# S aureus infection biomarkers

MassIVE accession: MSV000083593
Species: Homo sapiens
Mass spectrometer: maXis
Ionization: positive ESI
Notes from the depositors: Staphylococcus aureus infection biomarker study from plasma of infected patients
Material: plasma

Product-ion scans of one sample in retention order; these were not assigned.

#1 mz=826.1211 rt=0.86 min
- +++ [50-100%]: 622.0285
- ++ [10-50%]: 188.0700; 205.0956; 623.0329
- + [0-10%]: 146.0604; 189.0744; 540.0060; 624.0336

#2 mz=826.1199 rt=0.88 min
- +++ [50-100%]: 622.0299
- ++ [10-50%]: 188.0701; 205.0970; 623.0328
- + [0-10%]: 146.0597; 189.0738; 540.0146; 624.0328

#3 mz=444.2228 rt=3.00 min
- +++ [50-100%]: 268.1896
- ++ [10-50%]: 159.0782; 191.1073; 269.1920; 444.2178
- + [0-10%]: 116.1055; 176.1071; 218.1567; 226.1447; 238.0984

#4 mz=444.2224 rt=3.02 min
- +++ [50-100%]: 268.1879
- ++ [10-50%]: 159.0790; 191.1046; 269.1924; 444.2166
- + [0-10%]: 121.0681; 133.0622; 192.1034; 218.1512; 226.1439

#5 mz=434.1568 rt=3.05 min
- +++ [50-100%]: 168.0567
- ++ [10-50%]: 170.0532; 186.0672
- + [0-10%]: 113.0232; 131.0331; 151.0238; 159.0264; 169.0611; 222.0987; 434.1534

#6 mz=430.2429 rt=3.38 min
- +++ [50-100%]: 216.1227
- ++ [10-50%]: 159.0622; 217.1265
- + [0-10%]: 99.0455; 115.0366; 123.1186; 149.0044; 238.9749; 242.1371; 267.0060

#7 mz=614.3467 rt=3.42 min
- +++ [50-100%]: 614.3430
- ++ [10-50%]: 217.1293

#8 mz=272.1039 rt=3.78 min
- +++ [50-100%]: 164.0260; 182.0364
- ++ [10-50%]: 140.0248; 142.0232; 147.0664; 165.0324; 166.0217; 183.0408; 184.0352
- + [0-10%]: 146.0602

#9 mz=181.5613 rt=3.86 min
- +++ [50-100%]: 105.0435; 133.0388; 136.0747
- ++ [10-50%]: 108.0799; 120.0793; 122.0949; 134.0413; 137.0795; 150.0921; 163.0497

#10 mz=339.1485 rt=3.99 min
- +++ [50-100%]: 258.0724; 276.0811
- ++ [10-50%]: 248.0881; 259.0705; 261.0590
- + [0-10%]: 172.0325; 221.0810; 228.0856; 256.0683; 277.0843

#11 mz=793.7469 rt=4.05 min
- +++ [50-100%]: 213.0866
- ++ [10-50%]: 183.1486; 211.1413; 230.1114; 284.1213; 339.2023; 443.1395; 514.1704; 763.9275; 764.4147

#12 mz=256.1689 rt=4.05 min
- +++ [50-100%]: 167.0842
- ++ [10-50%]: 152.0615; 165.0681; 166.0739; 168.0862
- + [0-10%]: 98.9861; 120.9598; 153.0647; 159.1208; 183.0162

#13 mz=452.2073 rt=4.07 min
- +++ [50-100%]: 216.0914; 231.1169; 276.1730
- ++ [10-50%]: 205.0986; 215.0831; 232.1185; 277.1793
- + [0-10%]: 153.0730; 203.0858; 217.0955

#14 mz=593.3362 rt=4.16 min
- +++ [50-100%]: 345.1771; 470.2624
- ++ [10-50%]: 343.1632; 344.1688; 471.2646
- + [0-10%]: 178.0864; 345.0858; 346.1808; 469.2498; 593.3350

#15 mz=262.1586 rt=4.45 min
- +++ [50-100%]: 215.0852; 216.0911
- ++ [10-50%]: 153.0710; 191.0846; 203.0873; 205.1009; 217.0993; 229.1010; 231.1193
- + [0-10%]: 204.1011

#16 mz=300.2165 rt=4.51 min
- +++ [50-100%]: 128.0688; 142.0852
- ++ [10-50%]: 100.0760; 188.0873
- + [0-10%]: 129.0725; 143.0865; 197.1066; 225.1001; 239.1169; 254.2092

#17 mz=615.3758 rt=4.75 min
- +++ [50-100%]: 385.3082
- ++ [10-50%]: 201.1652; 213.1588; 253.1992; 255.2144; 323.2705; 349.2877; 367.3016; 386.3105; 403.3204

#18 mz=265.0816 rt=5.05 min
- +++ [50-100%]: 167.0846
- ++ [10-50%]: 152.0615; 165.0686; 166.0756; 168.0884
- + [0-10%]: 237.1031

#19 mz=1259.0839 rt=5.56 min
- +++ [50-100%]: 416.2148
- ++ [10-50%]: 120.0799; 136.0748; 147.0730; 248.1238; 270.1440; 398.1989; 417.2207; 440.2154; 702.3319

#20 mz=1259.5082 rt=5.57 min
- +++ [50-100%]: 416.2128
- ++ [10-50%]: 136.0764; 147.0749; 169.0952; 248.1240; 270.1430; 398.2037; 417.2189; 440.2151
- + [0-10%]: 129.1012

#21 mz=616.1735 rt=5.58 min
- +++ [50-100%]: 616.1766
- ++ [10-50%]: 557.1608; 558.1643
- + [0-10%]: 84.0810; 255.1057; 498.1476; 614.1839

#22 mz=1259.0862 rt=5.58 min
- +++ [50-100%]: 416.2145
- ++ [10-50%]: 120.0803; 147.0769; 169.0950; 230.1104; 248.1252; 270.1442; 417.2171; 440.2119; 544.2701

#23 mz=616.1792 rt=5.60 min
- +++ [50-100%]: 616.1779
- ++ [10-50%]: 557.1587; 558.1649
- + [0-10%]: 387.9962; 498.1506; 555.1566; 559.1667; 614.1938

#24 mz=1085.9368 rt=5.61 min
- +++ [50-100%]: 120.0821; 136.0769; 288.1572
- ++ [10-50%]: 129.1035; 169.0965; 201.1207; 270.1421; 289.1606; 416.2158; 440.2114

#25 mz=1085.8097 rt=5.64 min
- +++ [50-100%]: 120.0799; 136.0761; 288.1550
- ++ [10-50%]: 169.0978; 270.1451; 283.1493; 289.1627; 416.2115; 417.2171; 440.2073

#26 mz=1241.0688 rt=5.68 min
- +++ [50-100%]: 288.1560; 416.2166
- ++ [10-50%]: 120.0759; 136.0733; 169.1009; 248.1263; 251.1033; 270.1429; 289.1594; 440.2158

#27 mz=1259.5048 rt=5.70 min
- +++ [50-100%]: 416.2141
- ++ [10-50%]: 120.0777; 136.0758; 147.0771; 248.1214; 270.1425; 398.2025; 417.2170; 440.2133
- + [0-10%]: 544.2731

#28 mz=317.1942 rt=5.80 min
- +++ [50-100%]: 141.0528; 169.0486
- ++ [10-50%]: 95.0482; 97.0649; 113.0585
- + [0-10%]: 123.0444; 142.0586; 159.0680; 170.0502; 219.0323

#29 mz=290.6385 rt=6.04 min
- +++ [50-100%]: 184.0732; 190.9615
- ++ [10-50%]: 104.1051; 124.9993; 136.9312; 149.0133; 162.9452; 198.9660; 216.9791; 228.9773

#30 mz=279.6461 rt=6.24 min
- +++ [50-100%]: 124.9992; 184.0727; 190.9625
- ++ [10-50%]: 104.1063; 136.9284; 172.9496; 181.0258; 198.9657; 216.9788; 240.0960

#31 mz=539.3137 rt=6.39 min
- +++ [50-100%]: 104.1077; 483.2472
- ++ [10-50%]: 146.9796; 184.0720; 337.2710
- + [0-10%]: 240.1001; 337.2042; 473.1895; 484.2542; 502.3301

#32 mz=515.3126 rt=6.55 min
- +++ [50-100%]: 104.1061; 459.2464
- ++ [10-50%]: 146.9816; 184.0718; 216.9789; 313.2725; 478.3276
- + [0-10%]: 240.0981; 478.2578; 479.3324

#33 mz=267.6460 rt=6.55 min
- +++ [50-100%]: 104.1057; 184.0745; 190.9629; 216.9779
- ++ [10-50%]: 112.9899; 136.9316; 149.0107; 172.9522; 198.9664; 228.9790

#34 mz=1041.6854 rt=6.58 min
- +++ [50-100%]: 496.3380; 546.3536
- ++ [10-50%]: 104.1062; 184.0726; 497.3418; 547.3574; 1041.6848
- + [0-10%]: 478.3282; 528.3431; 548.3608

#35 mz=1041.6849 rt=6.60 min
- +++ [50-100%]: 184.0722; 496.3374; 546.3536
- ++ [10-50%]: 104.1063; 497.3423; 547.3561; 1041.6881
- + [0-10%]: 478.3291; 518.3207; 528.3455

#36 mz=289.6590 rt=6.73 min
- +++ [50-100%]: 214.9389; 256.0011
- ++ [10-50%]: 104.1067; 184.0719; 188.9207; 231.9270; 237.9918; 240.1013; 272.9906; 274.0142

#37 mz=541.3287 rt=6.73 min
- +++ [50-100%]: 104.1064; 485.2630
- ++ [10-50%]: 146.9817; 184.0719; 339.2875; 504.3437
- + [0-10%]: 216.9785; 475.2129; 486.2670; 504.2748

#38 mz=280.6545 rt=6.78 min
- +++ [50-100%]: 149.0233
- ++ [10-50%]: 121.0285; 150.0272; 184.0738; 190.9606; 216.9797
- + [0-10%]: 104.1081; 162.9473; 167.0285; 172.9525

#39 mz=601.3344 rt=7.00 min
- +++ [50-100%]: 341.3032
- ++ [10-50%]: 155.0083; 184.0718; 342.3069
- + [0-10%]: 95.0874; 124.9988; 133.0887; 185.0753; 313.1454; 335.0712

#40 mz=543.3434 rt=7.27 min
- +++ [50-100%]: 104.1057; 487.2779
- ++ [10-50%]: 146.9810; 184.0717; 299.0618; 341.3051
- + [0-10%]: 86.0943; 216.9787; 488.2816; 506.3618

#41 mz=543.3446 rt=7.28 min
- +++ [50-100%]: 104.1064; 487.2782
- ++ [10-50%]: 146.9815; 184.0713; 299.0590; 341.3055
- + [0-10%]: 86.0950; 105.1083; 216.9771; 506.3549

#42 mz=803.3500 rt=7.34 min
- +++ [50-100%]: 184.0720; 803.3545
- + [0-10%]: 133.0875; 146.9867; 185.0733; 299.0625; 300.0631; 301.0450; 478.3313; 621.4813

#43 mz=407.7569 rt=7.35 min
- +++ [50-100%]: 184.0731
- ++ [10-50%]: 189.0046; 262.2505; 264.2659
- + [0-10%]: 124.9999; 163.0187; 174.9908; 181.0292; 334.1653; 335.1637

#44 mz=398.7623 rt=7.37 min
- +++ [50-100%]: 337.2051
- ++ [10-50%]: 163.0140; 184.0753; 311.2911; 319.1941; 331.2130; 338.2048
- + [0-10%]: 136.9986; 313.2032; 339.2179

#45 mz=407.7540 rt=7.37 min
- +++ [50-100%]: 184.0727
- ++ [10-50%]: 125.0001; 163.0158; 264.2695
- + [0-10%]: 86.0950; 185.0790; 262.2537; 265.2700; 334.1689; 335.1710

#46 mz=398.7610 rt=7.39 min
- +++ [50-100%]: 337.2036
- ++ [10-50%]: 124.9972; 163.0139; 184.0696; 264.2712; 311.2943; 313.2057; 319.1965; 331.2175; 338.2022

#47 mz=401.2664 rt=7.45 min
- +++ [50-100%]: 337.2054
- ++ [10-50%]: 163.0164; 184.0782; 262.2532; 319.2004; 331.2140; 338.2019; 339.2154; 355.2109; 401.2609

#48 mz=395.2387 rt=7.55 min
- +++ [50-100%]: 395.2384
- ++ [10-50%]: 184.0726; 303.1835
- + [0-10%]: 124.9993; 264.2583; 267.1595; 285.1673; 304.1846; 339.1745; 393.2220

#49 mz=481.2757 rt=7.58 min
- +++ [50-100%]: 481.2758
- ++ [10-50%]: 184.0734; 223.0654; 225.0215; 225.0458; 299.0657; 300.0611; 301.0625
- + [0-10%]: 224.0681; 479.2630

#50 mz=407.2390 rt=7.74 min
- +++ [50-100%]: 184.0733; 407.2367
- ++ [10-50%]: 163.0121; 262.2488; 264.2677; 334.1648
- + [0-10%]: 165.0145; 201.0086; 203.0195; 335.1669

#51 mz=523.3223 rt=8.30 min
- +++ [50-100%]: 523.3232
- ++ [10-50%]: 184.0719
- + [0-10%]: 101.0586; 147.1155; 167.0573; 258.1082; 465.2440; 467.2623; 468.2647; 521.3077

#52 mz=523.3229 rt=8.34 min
- +++ [50-100%]: 184.0748; 521.3161; 523.3264
- + [0-10%]: 111.0400; 179.1728; 185.0715; 223.0439; 367.1811; 465.2640; 467.2657

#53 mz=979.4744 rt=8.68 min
- +++ [50-100%]: 979.4719
- ++ [10-50%]: 147.0483; 184.0753; 191.0718
- + [0-10%]: 133.0820; 148.0517; 206.0528; 235.0901; 323.1502; 389.9059

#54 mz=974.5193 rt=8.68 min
- +++ [50-100%]: 147.0471
- ++ [10-50%]: 145.0658; 167.0560; 184.0721; 189.0921; 191.0741; 233.1211; 235.1035; 299.0602; 974.5297

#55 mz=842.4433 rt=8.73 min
- +++ [50-100%]: 147.0465; 184.0734
- ++ [10-50%]: 145.0689; 185.0760; 189.0945; 191.0725; 235.0977; 299.0605
- + [0-10%]: 133.0841; 497.2825

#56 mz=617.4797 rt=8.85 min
- +++ [50-100%]: 617.4735
- ++ [10-50%]: 339.2526; 615.4600
- + [0-10%]: 133.0841; 138.0521; 184.0749; 204.0923; 264.2728; 337.2339; 540.0134

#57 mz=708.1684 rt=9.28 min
- +++ [50-100%]: 708.1671
- ++ [10-50%]: 184.0734; 224.0642; 225.0463; 285.0117; 299.0618; 356.0655; 357.0648; 358.0651; 359.0352

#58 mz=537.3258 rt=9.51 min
- +++ [50-100%]: 253.0407; 282.2774; 309.1017; 365.1677
- ++ [10-50%]: 254.0413; 271.0473; 283.2809; 310.1068; 366.1716; 499.2712

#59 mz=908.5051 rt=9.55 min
- +++ [50-100%]: 305.9805
- ++ [10-50%]: 283.0184; 306.9815
- + [0-10%]: 104.1075; 184.0745; 283.9986; 307.9891; 355.0662; 906.4858; 908.5129

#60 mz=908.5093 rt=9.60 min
- +++ [50-100%]: 305.9804
- ++ [10-50%]: 283.0175; 306.9798; 906.4950
- + [0-10%]: 104.1063; 147.0474; 184.0731; 283.9879; 303.9875; 908.5153

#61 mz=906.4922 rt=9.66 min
- +++ [50-100%]: 305.9795
- ++ [10-50%]: 303.9804; 306.9858
- + [0-10%]: 147.0434; 283.0150; 299.0636; 355.0675; 359.0225; 627.5341; 906.4822

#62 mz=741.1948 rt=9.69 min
- +++ [50-100%]: 299.0605
- ++ [10-50%]: 167.0550; 184.0711; 225.0424; 239.0947; 285.0064; 300.0644; 301.0592; 359.0275; 360.0268

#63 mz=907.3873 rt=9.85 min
- +++ [50-100%]: 305.9827
- ++ [10-50%]: 133.0861; 147.0523; 184.0752; 191.0751; 283.0184; 306.9770; 355.0762
- + [0-10%]: 189.0935; 361.0311

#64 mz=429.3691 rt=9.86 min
- +++ [50-100%]: 165.0895
- ++ [10-50%]: 149.0937; 163.1108; 166.0949; 177.0888; 191.1048; 205.1222; 219.1363
- + [0-10%]: 137.0952; 203.1051

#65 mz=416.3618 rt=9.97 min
- +++ [50-100%]: 151.0743
- ++ [10-50%]: 150.0677; 152.0826; 191.1064; 416.3670
- + [0-10%]: 123.0780; 173.0968; 177.0885; 192.1086; 205.1191

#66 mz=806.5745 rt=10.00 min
- +++ [50-100%]: 184.0731
- ++ [10-50%]: 146.9795; 623.4953
- + [0-10%]: 625.5067; 626.5220; 747.4893; 748.5088; 749.5048; 750.5229; 806.5661

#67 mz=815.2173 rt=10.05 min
- +++ [50-100%]: 184.0731
- ++ [10-50%]: 239.0960; 299.0615; 355.0687
- + [0-10%]: 167.0555; 185.0746; 225.0429; 285.0083; 356.0707; 359.0280

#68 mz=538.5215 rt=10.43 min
- +++ [50-100%]: 264.2680; 282.2795
- ++ [10-50%]: 236.2364; 265.2695; 283.2819
- + [0-10%]: 97.1018; 252.2673; 281.2716; 281.2930; 309.1004

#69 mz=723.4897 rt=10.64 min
- +++ [50-100%]: 495.2642; 551.3262; 607.3884; 685.4347
- ++ [10-50%]: 496.2679; 552.3232; 608.3868; 663.4568; 664.4512; 686.4434

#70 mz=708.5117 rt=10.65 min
- +++ [50-100%]: 495.2651; 551.3321; 607.3890; 663.4535
- ++ [10-50%]: 439.2070; 496.2657; 552.3294; 608.3943; 664.4486
- + [0-10%]: 609.3981

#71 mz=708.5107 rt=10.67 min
- +++ [50-100%]: 495.2664; 551.3291; 607.3871
- ++ [10-50%]: 439.1962; 496.2727; 552.3355; 608.3958; 663.4532; 664.4564
- + [0-10%]: 553.3327

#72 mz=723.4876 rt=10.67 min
- +++ [50-100%]: 495.2646; 551.3271; 607.3898
- ++ [10-50%]: 439.2002; 496.2678; 552.3323; 608.3901; 663.4532; 664.4579; 685.4341

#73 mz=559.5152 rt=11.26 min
- +++ [50-100%]: 559.5165
- + [0-10%]: 385.1865

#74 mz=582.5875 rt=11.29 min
- +++ [50-100%]: 282.2791
- ++ [10-50%]: 281.2917; 283.2833; 299.3048
- + [0-10%]: 300.3076; 537.5438

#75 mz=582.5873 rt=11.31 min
- +++ [50-100%]: 282.2794
- ++ [10-50%]: 281.2886; 283.2793; 299.2998; 300.3047
- + [0-10%]: 283.2438; 537.5411; 538.5428; 579.6537

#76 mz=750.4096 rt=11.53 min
- +++ [50-100%]: 709.3782; 711.3774
- ++ [10-50%]: 710.3840; 712.3743
- + [0-10%]: 693.3486

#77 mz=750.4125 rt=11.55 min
- +++ [50-100%]: 709.3790
- ++ [10-50%]: 710.3831; 711.3798
- + [0-10%]: 693.3406; 694.3610; 710.3019; 711.2468; 711.2893; 712.3878; 750.4083

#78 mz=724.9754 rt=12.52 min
- +++ [50-100%]: 701.9512
- ++ [10-50%]: 582.0150; 681.9546; 683.9536; 685.9452; 702.9592; 703.9581; 711.9516
- + [0-10%]: 282.8777; 622.0383
